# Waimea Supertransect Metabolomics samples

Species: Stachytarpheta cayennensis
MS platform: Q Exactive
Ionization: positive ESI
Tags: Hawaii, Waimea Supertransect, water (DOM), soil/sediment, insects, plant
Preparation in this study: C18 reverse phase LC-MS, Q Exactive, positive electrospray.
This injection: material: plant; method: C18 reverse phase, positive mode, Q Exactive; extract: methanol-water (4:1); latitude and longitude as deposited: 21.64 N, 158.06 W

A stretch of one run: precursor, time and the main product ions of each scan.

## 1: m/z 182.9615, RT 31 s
84.960|0.11
90.948|0.07
101.009|0.03
112.967|0.02
113.964|1.00
118.968|0.02
119.019|0.13
119.030|0.03
123.044|0.06
123.081|0.02
124.024|0.05
128.020|0.05
131.974|0.24
132.051|0.03
134.999|0.02
136.996|0.05
137.096|0.02
141.958|0.16
142.035|0.46
142.046|0.07
151.039|0.04
159.969|0.12
160.013|0.03
160.045|0.19
160.058|0.03
165.091|0.02
166.086|0.06
169.050|0.02

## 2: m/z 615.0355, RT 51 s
84.960|0.19
98.976|0.23
116.986|0.16
124.991|0.26
134.996|0.08
143.002|0.75
144.981|0.08
145.017|0.07
158.996|0.08
161.012|0.55
162.991|0.08
163.028|0.05
168.980|0.08
177.007|0.07
179.023|0.05
186.991|0.54
205.002|1.00
211.028|0.12
223.012|0.50
229.038|0.07
230.981|0.09
231.018|0.04
248.992|0.89
255.018|0.09
267.002|0.46
273.029|0.08
299.007|0.10
317.018|0.24
318.997|0.10
335.027|0.05
337.008|0.07
342.997|0.08
361.007|0.17
386.987|0.10
404.998|0.89
423.008|0.88

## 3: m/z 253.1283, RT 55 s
81.034|0.05
85.029|1.00
91.039|0.05
97.029|0.22
99.044|0.05
109.029|0.11
120.081|0.11
127.039|0.28
136.076|0.04
145.049|0.21
163.060|0.02
165.055|0.03
182.082|0.07
191.089|0.02
209.101|0.04
235.115|0.08
253.126|0.99

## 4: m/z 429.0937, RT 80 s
118.972|0.05
120.988|0.05
132.987|0.02
147.039|0.10
161.019|0.45
175.034|0.09
191.029|0.09
217.047|0.03
229.101|0.08
237.001|0.04
237.035|1.00
291.101|0.02

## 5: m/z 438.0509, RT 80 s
90.948|0.44
105.935|0.15
106.943|0.16
107.951|0.12
130.979|0.18
131.951|0.19
148.953|0.15
149.961|0.15
159.010|0.15
161.961|0.16
173.997|0.19
176.013|0.15
185.997|0.14
187.977|0.13
194.024|0.32
203.000|0.31
204.008|0.17
217.987|0.11
219.968|0.30
220.003|1.00
221.010|0.16
228.044|0.14
245.982|0.24
246.990|0.26
247.998|0.25
259.997|0.16
275.993|0.17
286.014|0.14
286.050|0.15
290.045|0.36
319.946|0.16
319.983|0.63
321.999|0.21
337.993|0.16
353.988|0.14
362.030|0.13

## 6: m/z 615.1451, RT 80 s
114.970|0.08
129.022|0.14
132.981|0.26
147.033|0.21
150.991|0.39
165.044|0.03
169.002|0.05
177.044|0.02
187.028|0.05
190.986|0.23
191.023|0.03
205.003|0.03
205.038|0.12
208.997|0.43
217.076|0.03
223.049|0.02
227.007|0.03
231.017|0.17
245.033|0.04
248.990|0.03
249.028|1.00
263.044|0.03
267.039|0.16
272.044|0.02
289.059|0.06
303.076|0.04
306.998|0.07
307.033|0.71
307.066|0.03
325.044|0.13
347.065|0.15
361.081|0.04
365.077|0.09
423.083|0.43

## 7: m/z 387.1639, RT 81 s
85.029|0.01
91.055|0.02
119.049|0.03
147.044|0.10
165.055|0.02
175.039|0.06
179.070|0.01
189.055|0.02
193.050|0.05
203.053|0.48
207.067|0.03
207.099|0.07
211.059|0.01
225.076|0.02
313.126|0.16
337.093|0.02
387.162|1.00

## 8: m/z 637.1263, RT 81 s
87.064|0.02
97.949|0.02
132.160|0.02
154.963|0.11
172.973|0.08
181.014|0.12
194.995|0.05
209.010|0.06
213.005|0.09
223.062|0.25
237.812|0.02
241.072|0.11
252.999|0.33
270.980|0.03
271.010|0.71
289.021|0.12
293.031|0.28
307.047|0.16
311.042|1.00
313.059|0.03
325.056|0.13
329.021|0.11
329.053|0.11
334.062|0.02
369.010|0.06
369.047|0.82
383.064|0.20
387.058|0.23
445.064|0.98
445.123|0.04
612.492|0.02

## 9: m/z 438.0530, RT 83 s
89.940|0.12
90.948|0.45
105.935|0.12
106.943|0.12
125.961|0.13
130.979|0.15
131.951|0.17
148.953|0.14
149.961|0.16
159.010|0.11
161.961|0.24
173.997|0.19
176.013|0.12
191.972|0.14
194.024|0.31
203.000|0.25
204.008|0.16
205.951|0.12
217.988|0.13
219.967|0.42
220.003|1.00
221.009|0.15
228.044|0.17
245.982|0.22
246.990|0.21
247.998|0.18
259.999|0.16
275.993|0.14
286.014|0.19
286.050|0.13
290.009|0.12
290.045|0.37
319.946|0.29
319.983|0.64
321.999|0.16
337.993|0.18

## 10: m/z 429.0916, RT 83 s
118.972|0.04
120.988|0.04
132.987|0.03
147.039|0.09
161.019|0.46
175.034|0.08
191.029|0.08
217.047|0.05
229.102|0.07
237.000|0.06
237.034|1.00
267.085|0.02

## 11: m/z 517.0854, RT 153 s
116.861|0.02
121.029|0.04
147.044|0.04
153.055|0.07
157.966|0.04
165.055|0.03
169.966|0.07
175.039|0.03
185.961|0.04
193.049|0.27
207.065|0.41
209.960|0.04
215.972|0.10
227.972|0.05
233.981|0.03
252.980|0.03
264.979|0.04
265.987|0.35
280.003|0.24
287.994|0.04
292.003|0.03
295.998|0.03
305.984|0.03
323.993|0.02
338.008|0.05
354.003|0.09
368.019|1.00
379.939|0.03
408.013|0.09
426.024|0.07
440.042|0.06

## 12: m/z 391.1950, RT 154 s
149.023|0.61
167.034|0.06
296.903|0.03
391.194|1.00

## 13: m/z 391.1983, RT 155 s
149.023|0.90
167.034|0.08
296.905|0.03
391.195|1.00

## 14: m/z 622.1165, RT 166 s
149.060|0.03
159.044|0.04
173.961|0.04
177.054|0.11
185.961|0.07
191.070|0.20
195.065|0.13
209.081|1.00
209.961|0.05
215.972|0.06
233.982|0.09
234.990|0.06
235.977|0.07
263.971|0.16
266.996|0.05
268.003|0.03
275.992|0.47
277.000|0.29
287.993|0.03
289.002|0.04
302.010|0.03
304.004|0.04
307.997|0.41
311.993|0.03
321.007|0.04
322.013|0.08
334.013|0.05
337.023|0.05
340.025|0.06
378.023|0.12
392.018|0.04
396.035|0.17
410.029|0.56
442.055|0.06
503.083|0.05
604.155|0.09

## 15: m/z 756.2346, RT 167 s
85.029|0.08
136.062|0.07
163.039|0.26
191.900|0.03
255.075|0.04
286.093|0.82
286.123|0.05
314.089|0.05
368.180|0.04
401.810|0.03
610.182|0.17
756.236|1.00

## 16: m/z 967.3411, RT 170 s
121.065|0.02
131.049|0.03
149.060|0.12
159.044|0.19
177.055|0.34
191.070|1.00
195.065|0.25
203.070|0.03
209.081|0.82
321.105|0.02
349.107|0.02
353.123|0.05
367.117|0.02
399.144|0.05

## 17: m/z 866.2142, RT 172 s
149.059|0.05
159.044|0.05
177.055|0.14
191.070|0.29
195.065|0.09
209.081|0.95
233.980|0.05
235.977|0.12
253.988|0.04
263.971|0.37
266.994|0.11
268.003|0.08
275.992|0.12
280.002|0.07
281.010|0.06
281.982|0.05
289.986|0.05
294.002|0.17
294.989|0.07
298.013|0.12
304.003|0.11
307.997|0.87
312.028|0.12
321.005|0.08
322.013|0.27
334.013|0.09
340.024|0.18
351.018|0.04
358.035|0.07
392.019|0.06
410.029|1.00
411.038|0.06
424.045|0.07
442.055|0.15
460.067|0.05
520.087|0.30

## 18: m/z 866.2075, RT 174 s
135.044|0.06
149.060|0.05
159.044|0.04
177.054|0.16
191.070|0.28
195.065|0.11
209.081|1.00
215.973|0.04
233.982|0.04
235.977|0.15
248.986|0.05
253.987|0.04
263.972|0.32
266.995|0.10
268.003|0.09
275.991|0.11
280.002|0.04
289.988|0.06
294.003|0.16
294.990|0.05
298.013|0.13
304.003|0.13
307.998|0.81
312.030|0.07
321.006|0.10
322.013|0.24
334.014|0.07
338.009|0.04
340.024|0.18
351.017|0.05
358.035|0.08
392.020|0.05
410.029|0.89
424.044|0.05
442.056|0.12
520.087|0.28

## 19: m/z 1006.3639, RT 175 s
149.060|0.06
177.055|0.22
191.070|0.13
195.065|0.12
207.065|0.11
208.069|0.04
209.081|1.00
227.091|0.03

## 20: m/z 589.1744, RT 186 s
85.028|0.02
163.038|0.05
185.041|0.02
203.052|0.03
217.047|0.10
219.063|0.03
251.089|0.06
338.993|0.04
361.089|0.16
411.199|0.07
412.203|0.09
413.138|1.00
413.202|0.18
589.179|0.77

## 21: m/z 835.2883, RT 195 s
81.071|0.02
217.047|0.08
227.037|0.02
237.992|0.02
241.039|0.03
249.074|0.03
257.046|0.05
259.060|0.08
283.025|0.09
285.039|0.07
301.036|0.06
303.050|0.05
324.028|0.11
325.033|0.08
342.038|0.04
343.043|0.04
401.090|0.06
413.053|0.02
426.060|0.03
427.065|0.10
429.139|1.00
444.071|0.08
445.077|0.20
483.128|0.03

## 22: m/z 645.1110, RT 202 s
85.029|0.02
119.011|0.03
163.039|0.07
164.043|0.04
181.011|0.04
199.021|0.11
293.042|1.00
357.044|0.02
375.055|0.10
421.223|0.02
469.074|0.32
483.089|0.03

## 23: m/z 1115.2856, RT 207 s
85.029|0.03
97.029|0.04
121.029|0.22
145.028|0.03
163.039|0.47
269.045|0.04
287.055|0.07
289.070|0.05
315.050|0.19
325.091|0.09
437.086|0.02
438.088|0.03
439.092|0.02
451.102|0.37
467.099|0.03
468.101|0.03
469.113|1.00
609.124|0.03
627.133|0.06
645.145|0.07

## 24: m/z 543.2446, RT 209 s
195.065|0.04
203.052|0.07
217.047|0.03
245.062|0.09
277.177|0.36
279.193|0.04
287.038|0.06
289.053|1.00
295.187|0.05
361.087|0.03
363.178|0.03
363.251|0.03
365.264|0.06
367.137|0.05
457.239|0.03
499.252|0.11
525.232|0.02
543.240|0.63

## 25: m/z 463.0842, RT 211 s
286.047|0.11
287.055|1.00
301.071|0.54
383.167|0.05
395.204|0.14
463.087|0.03

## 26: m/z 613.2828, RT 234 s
81.070|0.02
85.029|0.02
95.086|0.02
107.086|0.02
109.102|0.02
123.005|0.03
147.117|0.02
155.031|0.12
163.039|0.03
164.043|0.02
167.070|0.02
199.021|0.04
201.037|0.03
203.180|0.02
204.183|0.02
215.016|0.04
217.032|0.11
229.032|0.09
231.047|0.10
243.172|0.13
245.187|0.06
261.182|0.37
375.214|0.02
393.225|0.07
401.194|0.02
405.225|0.24
407.240|0.58
419.204|0.22
421.220|0.10
423.236|0.08
433.220|0.04
435.235|0.10
437.214|0.47
569.253|0.03
595.233|0.02
613.277|1.00

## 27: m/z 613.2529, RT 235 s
81.070|0.02
95.086|0.02
107.086|0.02
155.031|0.10
167.070|0.04
173.042|0.01
181.050|0.02
191.069|0.02
199.021|0.05
201.037|0.03
203.053|0.03
215.016|0.05
217.032|0.11
229.032|0.04
231.048|0.04
243.172|0.10
245.188|0.06
261.182|0.31
369.150|0.01
375.213|0.01
387.163|0.03
393.224|0.06
401.194|0.03
403.209|0.04
405.225|0.16
407.240|0.41
419.204|0.28
421.220|0.12
423.235|0.09
433.219|0.04
435.235|0.13
437.214|0.50
569.257|0.03
581.258|0.02
595.231|0.04
613.256|1.00

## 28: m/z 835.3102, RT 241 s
147.045|0.06
159.042|0.04
163.076|0.08
175.036|0.25
189.053|0.05
195.067|0.04
205.047|0.55
206.051|0.03
218.056|0.05
232.071|0.04
249.074|0.04
309.098|0.02
411.145|0.05
412.152|0.05
415.136|0.12
425.156|0.15
429.139|0.42
433.890|0.02
455.168|0.21
639.244|0.02
679.990|0.03
706.674|0.03
765.782|0.03
805.169|0.03
835.312|1.00

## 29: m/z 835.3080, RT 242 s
175.037|0.62
189.052|0.08
205.047|0.14
206.051|0.01
232.071|0.01
401.118|0.01
411.142|0.02
412.151|0.02
415.138|0.03
425.159|0.03
427.138|0.02
429.140|0.10
437.159|0.02
441.152|0.04
442.159|0.05
455.167|0.50
469.184|0.02
623.216|0.01
638.236|0.02
639.241|0.02
835.313|1.00

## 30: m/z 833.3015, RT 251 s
77.034|0.05
175.037|0.71
205.048|0.36
206.050|0.06
367.342|0.06
415.136|0.05
429.152|0.08
453.151|0.19
455.167|0.07
563.525|0.06
794.285|0.06
833.295|1.00

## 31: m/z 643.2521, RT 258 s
81.070|0.07
107.087|0.07
169.011|0.08
181.050|0.14
191.070|0.12
203.179|0.06
215.053|0.11
233.026|0.09
235.042|0.30
257.151|0.16
270.107|0.07
271.059|0.11
303.195|0.07
431.204|0.89
431.687|0.06
433.221|0.13
449.214|0.13
453.233|0.07
485.067|0.06
643.252|1.00

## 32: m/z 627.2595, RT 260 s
98.975|0.04
107.105|0.03
147.117|0.03
158.997|0.05
169.011|0.16
217.033|0.07
219.048|0.24
257.152|0.05
273.116|0.06
287.133|0.04
291.126|0.63
293.147|0.04
303.195|0.04
309.137|0.36
331.122|0.28
333.137|0.52
349.133|0.30
351.147|0.13
385.169|0.04
391.144|0.06
431.203|0.30
433.218|0.22
451.223|0.03
453.177|0.24
481.241|0.04
511.188|0.14
541.234|0.04
609.255|0.03
627.260|1.00

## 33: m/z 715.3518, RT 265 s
85.005|0.02
90.120|0.02
163.063|0.02
163.076|0.10
164.079|0.04
327.148|0.03
347.097|0.02
553.300|0.15
568.161|0.02
715.350|1.00

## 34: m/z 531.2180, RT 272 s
104.993|0.39
116.993|0.05
135.003|0.04
147.003|0.02
165.014|0.05
177.014|0.04
183.027|0.05
185.042|0.66
283.165|0.08
405.225|1.00
427.207|0.02
445.217|0.44
487.228|0.11
531.223|0.02

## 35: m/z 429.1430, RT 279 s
129.034|0.03
131.049|0.02
147.044|0.02
159.044|0.10
161.060|0.19
165.091|0.07
175.039|0.11
189.054|0.36
190.062|0.75
191.070|0.27
193.086|0.17
207.065|0.08
217.047|0.10
221.081|1.00
249.072|0.02
249.095|0.03
277.085|0.07
287.070|0.04
291.101|0.03
292.110|0.02
305.081|0.06
309.111|0.03
315.064|0.03
319.096|0.09
333.076|0.03
337.107|0.10
347.091|0.15
351.121|0.04
365.102|0.26
379.117|0.09
397.128|0.10

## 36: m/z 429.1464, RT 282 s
131.049|0.03
159.044|0.13
161.060|0.16
165.091|0.07
175.040|0.11
189.055|0.36
190.062|0.70
191.070|0.36
193.086|0.18
203.051|0.04
203.147|0.02
207.066|0.08
217.047|0.39
221.081|1.00
231.063|0.06
249.072|0.15
267.084|0.08
277.085|0.07
287.070|0.04
305.081|0.07
309.112|0.04
319.096|0.07
333.076|0.02
337.106|0.09
347.091|0.13
351.122|0.04
365.102|0.29
379.118|0.07
397.128|0.12

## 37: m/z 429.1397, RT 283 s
159.044|0.02
161.060|0.03
165.091|0.01
175.038|0.01
185.042|0.01
189.054|0.06
190.062|0.10
191.070|0.07
193.086|0.01
193.890|0.01
203.053|0.03
207.065|0.02
217.047|0.16
218.879|0.01
221.081|0.13
231.063|0.01
249.073|0.03
267.084|0.02
277.086|0.01
277.690|0.01
309.112|0.01
311.056|0.01
319.096|0.01
337.106|0.02
347.092|0.02
365.102|0.03
379.117|0.02
397.127|0.04
429.137|1.00

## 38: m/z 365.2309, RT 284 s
141.129|0.05
205.085|0.11
263.125|0.10
331.830|0.05
365.230|1.00

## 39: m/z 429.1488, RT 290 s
159.044|0.23
161.060|0.04
175.039|0.03
189.055|0.23
190.062|0.21
191.070|1.00
193.086|0.05
203.052|0.02
207.065|0.03
217.047|0.15
221.081|0.29
249.071|0.06
299.123|0.02
305.081|0.03
337.105|0.03
347.093|0.05
365.102|0.20
379.118|0.02
397.128|0.33

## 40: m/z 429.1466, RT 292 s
159.044|0.19
161.059|0.03
175.039|0.03
189.055|0.23
190.063|0.21
191.070|1.00
193.086|0.04
203.053|0.03
207.064|0.03
217.047|0.22
221.081|0.27
231.062|0.02
249.073|0.09
277.086|0.03
319.098|0.02
347.091|0.06
365.102|0.24
379.116|0.02
397.128|0.33
